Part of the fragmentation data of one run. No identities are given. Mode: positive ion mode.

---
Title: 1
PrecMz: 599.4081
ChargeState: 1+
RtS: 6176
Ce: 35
mzs: [221.240, 365.281, 371.351, 377.297, 391.329, 419.435, 431.358, 507.392, 535.324, 541.475, 563.544, 567.527, 580.643, 581.447]
intensities: [23, 12, 15, 12, 17, 14, 11, 35, 10, 12, 12, 13, 46, 100]

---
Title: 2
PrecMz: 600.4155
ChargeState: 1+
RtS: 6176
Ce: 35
mzs: [209.205, 211.201, 221.133, 255.254, 299.295, 352.349, 420.370, 508.478, 520.450, 543.644, 564.388, 582.477, 583.494, 585.517]
intensities: [10, 9, 27, 17, 10, 11, 9, 24, 9, 10, 19, 100, 32, 11]

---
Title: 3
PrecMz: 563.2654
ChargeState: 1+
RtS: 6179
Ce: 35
mzs: [431.380, 445.415, 473.338, 485.320, 490.410, 491.411, 503.406, 504.390, 505.327, 545.365, 546.429, 548.385]
intensities: [5, 4, 3, 5, 19, 11, 26, 100, 34, 44, 16, 6]

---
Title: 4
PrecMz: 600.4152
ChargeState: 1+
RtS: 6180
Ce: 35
mzs: [209.165, 221.085, 223.196, 299.224, 377.402, 387.437, 391.197, 413.347, 419.489, 431.363, 507.374, 563.409, 581.472, 582.502]
intensities: [13, 74, 13, 16, 15, 13, 24, 15, 22, 19, 50, 14, 100, 54]

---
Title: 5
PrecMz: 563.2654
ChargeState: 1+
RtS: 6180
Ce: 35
mzs: [473.469, 485.394, 486.373, 490.363, 491.384, 492.329, 503.409, 504.397, 505.381, 506.370, 545.368, 546.357, 547.398, 548.389]
intensities: [6, 6, 4, 26, 17, 6, 24, 100, 80, 17, 51, 35, 7, 5]

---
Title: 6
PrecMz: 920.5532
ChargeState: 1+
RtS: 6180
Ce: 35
mzs: [557.488, 625.506, 641.272, 674.057, 721.479, 859.665, 860.604, 873.684, 874.778, 883.709, 885.439, 887.842, 901.665, 902.734]
intensities: [21, 17, 15, 16, 39, 36, 19, 15, 24, 21, 87, 25, 100, 41]

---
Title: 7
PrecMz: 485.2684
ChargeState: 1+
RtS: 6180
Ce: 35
mzs: [161.025, 163.175, 177.072, 217.057, 253.050, 293.232, 321.316, 323.222, 325.315, 351.221, 425.379, 443.449, 466.459, 467.375]
intensities: [65, 2, 6, 4, 3, 3, 100, 3, 4, 5, 2, 2, 3, 7]

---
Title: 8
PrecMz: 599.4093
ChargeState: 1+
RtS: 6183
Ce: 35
mzs: [209.027, 221.109, 247.153, 299.212, 365.347, 377.406, 387.323, 391.339, 413.353, 419.384, 431.393, 507.451, 581.448, 582.479]
intensities: [15, 77, 16, 24, 16, 16, 19, 36, 18, 24, 24, 35, 100, 38]

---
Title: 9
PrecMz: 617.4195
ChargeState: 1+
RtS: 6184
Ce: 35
mzs: [221.229, 299.000, 390.291, 466.440, 506.346, 523.389, 524.419, 529.372, 557.417, 558.565, 559.548, 580.456, 598.535, 599.527]
intensities: [12, 11, 9, 9, 8, 14, 50, 8, 11, 21, 15, 12, 100, 58]

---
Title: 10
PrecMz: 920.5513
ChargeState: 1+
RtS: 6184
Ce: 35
mzs: [557.371, 605.299, 623.306, 641.361, 721.546, 730.133, 747.841, 827.588, 859.596, 861.633, 885.353, 888.575, 901.807, 902.870]
intensities: [11, 15, 39, 15, 27, 12, 13, 12, 14, 27, 100, 21, 74, 39]

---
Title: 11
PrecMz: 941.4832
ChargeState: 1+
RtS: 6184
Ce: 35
mzs: [777.489, 778.368, 881.696, 883.682, 922.866, 923.831]
intensities: [100, 3, 3, 2, 3, 2]

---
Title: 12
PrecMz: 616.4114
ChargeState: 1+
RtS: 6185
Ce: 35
mzs: [207.094, 221.107, 287.278, 389.371, 407.360, 429.412, 509.349, 523.411, 524.451, 557.354, 558.445, 579.473, 597.450, 598.470]
intensities: [8, 23, 11, 14, 8, 12, 9, 80, 20, 13, 7, 14, 100, 38]

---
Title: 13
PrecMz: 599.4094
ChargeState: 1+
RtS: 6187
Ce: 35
mzs: [221.109, 223.136, 299.217, 365.379, 377.317, 387.278, 391.332, 413.319, 419.359, 431.238, 507.490, 543.558, 581.497, 582.528]
intensities: [82, 17, 22, 19, 16, 21, 31, 17, 36, 33, 22, 24, 100, 25]

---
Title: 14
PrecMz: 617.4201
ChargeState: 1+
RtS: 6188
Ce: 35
mzs: [221.106, 287.227, 299.285, 390.359, 431.403, 445.412, 523.563, 524.467, 525.501, 536.466, 558.438, 559.565, 598.437, 599.455]
intensities: [34, 14, 15, 12, 14, 16, 19, 67, 20, 13, 12, 12, 100, 87]

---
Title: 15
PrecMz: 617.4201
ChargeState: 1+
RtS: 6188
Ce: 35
mzs: [221.157, 287.311, 299.270, 391.327, 431.292, 524.397, 525.413, 526.495, 543.493, 559.454, 581.521, 598.835, 599.524, 600.554]
intensities: [15, 7, 8, 13, 20, 6, 26, 6, 7, 13, 12, 9, 100, 30]

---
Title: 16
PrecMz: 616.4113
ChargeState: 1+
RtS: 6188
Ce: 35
mzs: [221.114, 287.303, 389.364, 407.275, 429.509, 445.266, 505.357, 509.307, 523.407, 524.502, 557.440, 579.424, 597.443, 598.557]
intensities: [27, 12, 12, 8, 9, 10, 9, 11, 100, 27, 10, 11, 93, 42]

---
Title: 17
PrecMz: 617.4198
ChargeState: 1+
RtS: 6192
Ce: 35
mzs: [221.191, 222.150, 287.284, 299.232, 431.348, 445.430, 523.352, 524.445, 525.554, 558.406, 559.496, 580.494, 598.469, 599.463]
intensities: [35, 15, 18, 18, 15, 13, 26, 83, 23, 12, 12, 15, 100, 94]

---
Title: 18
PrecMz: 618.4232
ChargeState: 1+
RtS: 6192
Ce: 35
mzs: [221.095, 223.140, 287.321, 299.224, 391.371, 409.473, 413.349, 431.328, 524.546, 525.498, 559.485, 581.438, 599.445, 600.595]
intensities: [17, 6, 6, 9, 11, 5, 5, 19, 8, 23, 12, 10, 100, 18]

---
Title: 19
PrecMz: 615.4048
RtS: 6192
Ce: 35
mzs: [221.162, 247.170, 287.335, 363.356, 389.431, 407.336, 417.403, 505.462, 509.547, 523.391, 541.450, 557.511, 579.502, 597.491]
intensities: [21, 6, 6, 6, 9, 8, 6, 8, 12, 100, 7, 9, 11, 82]

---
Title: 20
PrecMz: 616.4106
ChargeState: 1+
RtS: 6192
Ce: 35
mzs: [209.091, 221.137, 222.131, 287.262, 389.270, 417.321, 505.451, 509.384, 523.379, 524.524, 557.425, 579.371, 597.478, 598.429]
intensities: [7, 21, 6, 9, 14, 11, 10, 8, 99, 32, 7, 12, 100, 42]

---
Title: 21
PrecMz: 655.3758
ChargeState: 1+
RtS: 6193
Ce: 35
mzs: [351.226, 457.381, 491.320, 505.356, 549.365, 563.463, 597.398, 623.369, 636.337, 637.387]
intensities: [2, 3, 4, 6, 29, 49, 100, 2, 3, 7]

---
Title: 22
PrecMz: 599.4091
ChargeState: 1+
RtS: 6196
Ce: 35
mzs: [221.145, 223.157, 247.265, 299.156, 365.341, 387.406, 391.366, 413.349, 419.426, 431.355, 507.357, 543.487, 563.628, 581.543]
intensities: [100, 20, 16, 29, 16, 31, 48, 16, 31, 35, 21, 20, 14, 76]

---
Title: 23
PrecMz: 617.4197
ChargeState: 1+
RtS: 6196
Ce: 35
mzs: [221.102, 223.198, 287.357, 299.232, 365.333, 391.381, 431.462, 524.437, 525.560, 543.466, 559.437, 581.521, 599.458, 600.584]
intensities: [15, 7, 4, 8, 5, 15, 13, 6, 29, 7, 12, 8, 100, 29]

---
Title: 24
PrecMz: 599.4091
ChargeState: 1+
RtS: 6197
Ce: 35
mzs: [209.121, 221.045, 222.218, 223.154, 366.356, 388.407, 392.303, 419.363, 420.387, 432.368, 508.500, 544.408, 582.516, 583.611]
intensities: [15, 75, 39, 16, 16, 25, 35, 18, 44, 25, 15, 30, 100, 34]

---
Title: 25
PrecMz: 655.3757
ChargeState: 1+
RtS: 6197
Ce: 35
mzs: [457.337, 491.320, 505.270, 549.374, 563.391, 597.443, 636.887, 637.532]
intensities: [3, 4, 3, 23, 45, 100, 3, 4]

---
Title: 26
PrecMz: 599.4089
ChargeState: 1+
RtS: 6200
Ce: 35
mzs: [209.104, 221.138, 223.229, 247.204, 299.298, 365.330, 387.394, 391.303, 413.273, 419.460, 431.433, 507.403, 543.456, 581.477]
intensities: [15, 100, 18, 17, 21, 23, 25, 40, 15, 39, 38, 34, 22, 83]

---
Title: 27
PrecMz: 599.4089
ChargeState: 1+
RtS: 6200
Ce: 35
mzs: [221.146, 222.240, 223.130, 299.313, 388.373, 391.296, 392.399, 420.373, 432.326, 508.416, 544.521, 564.661, 582.492, 583.483]
intensities: [59, 40, 19, 14, 18, 27, 24, 28, 29, 26, 31, 18, 100, 24]

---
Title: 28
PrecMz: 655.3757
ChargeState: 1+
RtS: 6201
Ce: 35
mzs: [491.256, 505.355, 549.460, 563.404, 597.481, 636.732, 637.494]
intensities: [4, 4, 30, 45, 100, 4, 4]

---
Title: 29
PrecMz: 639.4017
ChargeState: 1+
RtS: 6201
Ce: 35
mzs: [383.356, 441.423, 475.462, 489.369, 533.412, 547.475, 581.461, 621.566]
intensities: [2, 5, 6, 7, 11, 20, 100, 3]

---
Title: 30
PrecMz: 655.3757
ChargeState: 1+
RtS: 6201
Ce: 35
mzs: [457.439, 491.403, 497.401, 505.423, 549.327, 550.372, 563.426, 564.483, 597.380, 598.454, 637.469]
intensities: [4, 5, 3, 3, 38, 10, 51, 15, 100, 34, 4]

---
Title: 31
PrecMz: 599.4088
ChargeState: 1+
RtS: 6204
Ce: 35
mzs: [208.990, 221.143, 223.122, 299.320, 313.358, 365.163, 387.300, 391.362, 413.316, 419.338, 431.322, 507.483, 543.372, 581.465]
intensities: [18, 89, 14, 24, 14, 16, 26, 30, 15, 27, 28, 95, 21, 100]

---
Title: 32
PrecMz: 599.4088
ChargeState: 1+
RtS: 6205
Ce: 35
mzs: [221.082, 222.150, 300.240, 391.306, 392.367, 419.222, 420.384, 432.372, 507.393, 508.414, 544.409, 564.523, 582.493, 583.566]
intensities: [52, 34, 14, 20, 31, 20, 35, 18, 24, 88, 22, 16, 100, 32]

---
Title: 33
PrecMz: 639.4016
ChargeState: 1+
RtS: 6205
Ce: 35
mzs: [383.378, 441.413, 475.395, 489.429, 533.402, 547.510, 581.470, 621.506]
intensities: [3, 5, 7, 8, 11, 21, 100, 3]

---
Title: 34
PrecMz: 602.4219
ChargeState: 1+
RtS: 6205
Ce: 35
mzs: [221.121, 222.132, 223.223, 353.293, 393.213, 420.438, 421.491, 433.376, 508.497, 509.430, 510.520, 565.588, 583.456, 584.597]
intensities: [30, 32, 12, 11, 14, 11, 20, 13, 15, 53, 17, 16, 100, 36]

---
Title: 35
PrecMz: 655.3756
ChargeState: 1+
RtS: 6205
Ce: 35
mzs: [457.389, 491.393, 505.416, 549.377, 550.430, 563.379, 564.460, 597.358, 598.509, 637.509, 638.583]
intensities: [4, 6, 5, 42, 11, 54, 13, 100, 33, 7, 3]

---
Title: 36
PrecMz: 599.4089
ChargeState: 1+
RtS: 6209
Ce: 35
mzs: [203.075, 209.078, 221.098, 281.208, 299.242, 313.286, 377.240, 391.369, 419.312, 507.396, 508.431, 563.470, 581.489, 582.554]
intensities: [8, 7, 29, 6, 11, 7, 8, 11, 7, 100, 31, 9, 62, 23]

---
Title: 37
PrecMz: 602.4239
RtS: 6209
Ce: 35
mzs: [221.116, 222.126, 223.116, 289.253, 300.240, 393.446, 421.435, 443.352, 508.474, 509.437, 510.562, 565.526, 583.470, 584.513]
intensities: [16, 17, 9, 7, 7, 8, 10, 8, 49, 99, 16, 21, 100, 26]

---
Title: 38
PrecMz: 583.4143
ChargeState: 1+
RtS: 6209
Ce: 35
mzs: [221.189, 283.237, 287.314, 301.306, 349.372, 375.441, 403.221, 425.486, 490.437, 491.456, 509.350, 547.584, 564.656, 565.566]
intensities: [21, 7, 9, 7, 7, 19, 12, 6, 6, 34, 12, 10, 18, 100]

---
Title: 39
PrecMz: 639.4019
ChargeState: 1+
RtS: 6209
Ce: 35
mzs: [441.473, 475.438, 489.377, 533.469, 547.540, 581.441, 621.526]
intensities: [4, 5, 5, 7, 13, 100, 3]

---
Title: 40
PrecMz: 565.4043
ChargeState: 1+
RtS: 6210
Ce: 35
mzs: [209.174, 221.072, 223.118, 253.023, 299.342, 329.341, 343.301, 357.407, 473.428, 503.325, 506.386, 509.534, 547.009, 547.610]
intensities: [26, 38, 21, 31, 30, 24, 21, 21, 24, 34, 43, 33, 28, 100]

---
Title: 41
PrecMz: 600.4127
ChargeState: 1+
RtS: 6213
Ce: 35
mzs: [221.143, 317.244, 364.356, 365.301, 373.425, 377.255, 401.233, 441.437, 493.502, 507.389, 508.475, 563.491, 581.498, 582.480]
intensities: [19, 5, 6, 5, 4, 5, 6, 9, 5, 100, 31, 8, 43, 18]

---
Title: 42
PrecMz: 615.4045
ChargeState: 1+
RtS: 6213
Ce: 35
mzs: [221.130, 222.214, 285.300, 286.220, 287.202, 378.382, 390.460, 523.378, 524.417, 525.458, 580.405, 581.489, 598.476, 599.498]
intensities: [39, 10, 9, 20, 16, 10, 9, 26, 100, 16, 11, 11, 60, 51]

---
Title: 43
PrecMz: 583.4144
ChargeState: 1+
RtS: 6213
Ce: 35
mzs: [221.066, 247.226, 283.093, 299.364, 349.219, 357.433, 375.312, 403.359, 425.340, 490.541, 491.481, 509.555, 547.507, 565.401]
intensities: [18, 7, 7, 6, 8, 7, 11, 8, 6, 11, 26, 7, 11, 100]

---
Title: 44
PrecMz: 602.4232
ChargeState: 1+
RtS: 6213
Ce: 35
mzs: [209.082, 221.142, 222.230, 366.258, 378.370, 379.278, 392.392, 507.800, 508.622, 509.437, 510.435, 565.591, 583.487, 584.549]
intensities: [7, 11, 18, 7, 7, 9, 9, 8, 41, 100, 40, 17, 82, 34]

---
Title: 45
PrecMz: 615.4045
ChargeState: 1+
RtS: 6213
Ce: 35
mzs: [221.103, 233.128, 285.148, 286.245, 287.280, 312.264, 377.294, 389.125, 505.378, 523.397, 524.413, 579.519, 597.499, 598.421]
intensities: [25, 7, 7, 31, 13, 10, 11, 10, 7, 100, 32, 10, 52, 15]

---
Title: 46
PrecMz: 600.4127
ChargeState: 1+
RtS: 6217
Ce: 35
mzs: [221.166, 233.154, 299.142, 364.192, 377.334, 391.452, 415.395, 441.348, 493.372, 507.426, 508.456, 563.527, 581.505, 582.508]
intensities: [15, 6, 6, 5, 8, 5, 4, 5, 6, 100, 39, 7, 52, 17]

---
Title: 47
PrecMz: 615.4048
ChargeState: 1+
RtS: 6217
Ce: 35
mzs: [207.221, 208.986, 221.126, 233.139, 237.220, 285.281, 286.301, 312.288, 377.296, 389.481, 505.456, 523.398, 579.606, 597.445]
intensities: [7, 10, 19, 8, 6, 8, 23, 7, 11, 9, 7, 100, 9, 56]

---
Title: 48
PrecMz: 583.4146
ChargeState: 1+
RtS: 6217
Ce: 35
mzs: [221.117, 283.228, 287.343, 301.290, 375.442, 377.454, 403.298, 490.531, 491.577, 509.436, 527.489, 547.564, 564.616, 565.509]
intensities: [27, 8, 7, 12, 17, 8, 9, 16, 36, 8, 9, 18, 21, 100]

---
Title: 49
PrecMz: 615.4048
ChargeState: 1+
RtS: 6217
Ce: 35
mzs: [221.111, 222.129, 286.208, 287.196, 312.329, 379.365, 391.282, 523.489, 524.418, 525.538, 580.368, 581.456, 598.404, 599.495]
intensities: [42, 13, 26, 28, 10, 10, 9, 36, 100, 13, 13, 11, 72, 50]

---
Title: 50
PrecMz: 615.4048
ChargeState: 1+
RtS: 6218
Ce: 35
mzs: [221.126, 233.050, 286.164, 287.239, 312.164, 313.278, 377.210, 441.327, 505.422, 523.405, 524.412, 579.454, 597.510, 598.559]
intensities: [26, 9, 28, 8, 9, 7, 11, 10, 7, 100, 28, 9, 51, 20]

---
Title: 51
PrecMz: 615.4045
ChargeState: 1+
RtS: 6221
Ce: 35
mzs: [221.136, 233.153, 285.297, 286.248, 297.285, 371.338, 377.341, 389.339, 429.325, 505.418, 523.422, 557.443, 579.458, 597.418]
intensities: [23, 8, 9, 19, 8, 8, 8, 10, 10, 9, 100, 12, 12, 81]

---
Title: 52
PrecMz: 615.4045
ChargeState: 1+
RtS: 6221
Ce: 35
mzs: [221.274, 233.151, 286.241, 287.288, 312.253, 313.282, 391.296, 523.398, 524.405, 525.477, 537.362, 581.489, 598.475, 599.563]
intensities: [33, 10, 25, 20, 10, 10, 13, 16, 100, 21, 9, 12, 76, 62]

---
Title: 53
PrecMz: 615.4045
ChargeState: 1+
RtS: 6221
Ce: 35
mzs: [221.068, 233.059, 285.250, 286.218, 299.192, 312.264, 389.426, 407.251, 505.462, 523.375, 524.459, 579.472, 597.452, 598.500]
intensities: [22, 8, 8, 20, 8, 8, 8, 10, 8, 100, 26, 8, 70, 28]

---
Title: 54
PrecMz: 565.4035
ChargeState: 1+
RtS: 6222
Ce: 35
mzs: [165.175, 221.212, 235.219, 253.175, 357.387, 413.287, 459.502, 473.354, 506.429, 509.507, 521.267, 546.814, 547.617, 550.377]
intensities: [13, 17, 24, 23, 16, 16, 14, 30, 21, 37, 14, 20, 100, 18]

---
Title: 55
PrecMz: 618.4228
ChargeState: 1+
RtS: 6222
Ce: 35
mzs: [221.043, 233.232, 286.149, 287.272, 313.225, 379.349, 380.352, 431.409, 524.548, 525.519, 559.456, 581.446, 599.486, 600.553]
intensities: [23, 8, 18, 17, 8, 8, 7, 10, 12, 31, 12, 15, 100, 35]

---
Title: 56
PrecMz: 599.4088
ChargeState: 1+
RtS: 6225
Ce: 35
mzs: [207.188, 209.107, 211.240, 221.204, 223.249, 281.204, 364.257, 377.286, 391.385, 415.433, 441.334, 507.482, 563.506, 581.548]
intensities: [5, 7, 4, 18, 4, 7, 5, 8, 5, 4, 9, 100, 5, 36]

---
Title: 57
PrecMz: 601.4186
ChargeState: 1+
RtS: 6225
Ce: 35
mzs: [209.163, 221.106, 222.140, 237.247, 300.288, 392.380, 442.381, 490.475, 507.560, 508.489, 509.508, 564.445, 582.480, 583.617]
intensities: [6, 17, 8, 6, 8, 9, 9, 7, 38, 100, 20, 13, 77, 15]

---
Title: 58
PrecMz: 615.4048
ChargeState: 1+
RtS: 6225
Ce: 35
mzs: [221.083, 233.152, 247.239, 285.126, 286.173, 315.248, 377.313, 389.253, 429.440, 505.480, 523.355, 557.526, 579.421, 597.467]
intensities: [19, 9, 9, 12, 24, 8, 13, 9, 9, 9, 100, 10, 16, 82]

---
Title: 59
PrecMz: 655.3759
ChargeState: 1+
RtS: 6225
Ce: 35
mzs: [457.283, 491.435, 497.371, 505.352, 539.511, 549.439, 563.414, 597.389, 605.385, 622.541, 636.833, 637.626]
intensities: [3, 8, 2, 6, 6, 40, 30, 100, 5, 2, 6, 6]

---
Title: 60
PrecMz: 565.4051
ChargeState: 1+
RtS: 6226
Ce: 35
mzs: [221.127, 223.210, 253.188, 299.234, 333.343, 351.305, 357.189, 385.370, 443.676, 473.461, 479.534, 509.546, 546.404, 547.490]
intensities: [20, 11, 18, 16, 15, 10, 20, 27, 12, 28, 11, 20, 18, 100]

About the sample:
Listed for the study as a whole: Petroselinum crispum, blank sample
Mass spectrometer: LTQ-FT (Thermo Fisher Scientific)
Sample: organism: Petroselinum crispum; treatment: cultivation shelf grown, 34S labeled; cultivar: Paramount
Study: LC-MS analysis of parsley
